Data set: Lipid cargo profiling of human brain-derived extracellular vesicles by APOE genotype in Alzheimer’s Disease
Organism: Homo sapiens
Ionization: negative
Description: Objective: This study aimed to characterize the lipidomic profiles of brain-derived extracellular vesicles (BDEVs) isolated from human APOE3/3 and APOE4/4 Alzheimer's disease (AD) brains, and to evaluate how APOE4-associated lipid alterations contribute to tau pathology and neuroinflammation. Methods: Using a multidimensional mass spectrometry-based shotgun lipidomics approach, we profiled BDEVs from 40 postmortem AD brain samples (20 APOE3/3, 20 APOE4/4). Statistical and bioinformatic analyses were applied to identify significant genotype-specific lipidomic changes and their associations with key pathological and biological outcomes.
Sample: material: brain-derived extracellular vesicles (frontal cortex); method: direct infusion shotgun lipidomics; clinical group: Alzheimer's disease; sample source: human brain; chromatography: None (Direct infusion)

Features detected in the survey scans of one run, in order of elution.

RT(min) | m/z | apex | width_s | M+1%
3.60 | 627.532 | 4.7e4 | 6 | -
3.65 | 910.940 | 6.2e4 | 17 | -
3.65 | 650.944 | 6.2e4 | 8 | -
3.65 | 818.550 | 5.4e4 | 3 | -
3.65 | 746.510 | 5.0e4 | 6 | -
3.65 | 698.604 | 4.9e4 | 18 | -
3.65 | 886.943 | 4.8e4 | 4 | -
3.65 | 659.539 | 4.4e4 | 4 | -
3.65 | 757.503 | 4.4e4 | 7 | -
3.65 | 660.954 | 4.3e4 | 14 | -
3.65 | 780.570 | 7.8e4 | 21 | -
3.65 | 840.532 | 6.7e4 | 7 | -
3.65 | 671.595 | 6.3e4 | 5 | -
3.65 | 752.501 | 6.0e4 | 20 | -
3.65 | 903.608 | 5.9e4 | 9 | -
3.65 | 881.520 | 5.7e4 | 9 | -
3.65 | 826.560 | 5.6e4 | 4 | -
3.65 | 950.924 | 5.4e4 | 4 | -
3.65 | 798.564 | 5.3e4 | 15 | -
3.65 | 711.626 | 5.2e4 | 20 | -
3.65 | 763.526 | 4.9e4 | 13 | -
3.65 | 700.602 | 4.9e4 | 5 | -
3.65 | 614.528 | 4.8e4 | 5 | -
3.65 | 875.613 | 4.5e4 | 5 | -
3.66 | 770.937 | 3.2e4 | 3 | -
3.68 | 714.499 | 3.7e4 | 7 | -
3.68 | 866.520 | 3.3e4 | 4 | -
3.68 | 596.357 | 3.2e4 | 6 | -
3.69 | 626.446 | 3.6e4 | 4 | -
3.70 | 590.952 | 4.3e4 | 4 | -
3.70 | 737.510 | 3.7e4 | 5 | -
3.71 | 850.525 | 4.7e4 | 4 | -
3.75 | 973.785 | 5.9e4 | 5 | -
3.75 | 726.482 | 5.5e4 | 10 | -
3.75 | 959.870 | 5.4e4 | 10 | -
3.75 | 765.527 | 4.8e4 | 8 | -
3.75 | 677.492 | 4.5e4 | 7 | -
3.75 | 880.611 | 4.3e4 | 6 | -
3.75 | 700.602 | 4.1e4 | 13 | -
3.75 | 703.506 | 3.9e4 | 12 | -
3.75 | 868.606 | 3.9e4 | 4 | -
3.75 | 741.943 | 3.8e4 | 3 | -
3.76 | 863.640 | 1.0e5 | 8 | -
3.76 | 740.538 | 5.4e4 | 4 | -
3.76 | 780.533 | 5.3e4 | 17 | -
3.76 | 659.539 | 4.5e4 | 3 | -
3.76 | 954.844 | 4.4e4 | 8 | -
3.76 | 746.511 | 4.4e4 | 3 | -
3.76 | 917.541 | 4.2e4 | 6 | -
3.76 | 688.950 | 3.8e4 | 4 | -
3.76 | 797.534 | 3.6e4 | 5 | -
3.76 | 876.877 | 3.1e4 | 4 | -
3.77 | 950.925 | 4.2e4 | 7 | -
3.77 | 975.836 | 2.9e4 | 4 | -
3.79 | 821.518 | 4.0e4 | 11 | -
3.79 | 603.532 | 3.9e4 | 8 | -
3.79 | 942.810 | 1.3e5 | 9 | -
3.79 | 849.662 | 1.1e5 | 5 | -
3.79 | 795.597 | 5.3e4 | 13 | -
3.79 | 893.539 | 4.9e4 | 8 | -
3.79 | 846.623 | 4.6e4 | 7 | -
3.79 | 944.805 | 4.5e4 | 3 | -
3.79 | 876.652 | 4.4e4 | 9 | -
3.79 | 860.595 | 4.4e4 | 4 | -
3.79 | 811.570 | 4.1e4 | 12 | -
3.79 | 828.577 | 4.0e4 | 4 | -
3.79 | 744.954 | 3.6e4 | 13 | -
3.79 | 574.497 | 3.4e4 | 3 | -
3.80 | 819.492 | 6.5e4 | 6 | -
3.80 | 903.608 | 5.5e4 | 2 | -
3.80 | 556.305 | 4.8e4 | 5 | -
3.80 | 878.667 | 4.4e4 | 16 | -
3.80 | 850.525 | 4.0e4 | 6 | -
3.80 | 723.497 | 3.9e4 | 8 | -
3.80 | 727.474 | 3.7e4 | 8 | -
3.84 | 674.268 | 3.2e4 | 2 | -
3.84 | 847.663 | 3.1e4 | 3 | -
3.86 | 558.956 | 4.1e4 | 5 | -
3.86 | 818.548 | 3.8e4 | 4 | -
3.86 | 746.512 | 3.6e4 | 5 | -
3.86 | 762.507 | 3.5e4 | 3 | -
3.86 | 800.509 | 3.4e4 | 4 | -
3.86 | 814.525 | 3.4e4 | 4 | -
3.86 | 931.638 | 3.3e4 | 7 | -
3.87 | 584.518 | 3.3e4 | 5 | -
3.87 | 890.602 | 2.9e4 | 5 | -
3.87 | 565.333 | 2.7e4 | 6 | -
3.89 | 954.843 | 2.8e4 | 4 | -
3.91 | 577.456 | 3.8e4 | 5 | -
3.91 | 774.965 | 2.8e4 | 5 | -
3.92 | 971.944 | 3.4e4 | 7 | -
3.93 | 562.315 | 4.0e4 | 5 | -
3.93 | 850.666 | 3.6e4 | 5 | -
3.93 | 669.579 | 2.9e4 | 5 | -
3.96 | 802.959 | 3.0e4 | 6 | -
3.98 | 608.952 | 2.8e4 | 5 | -
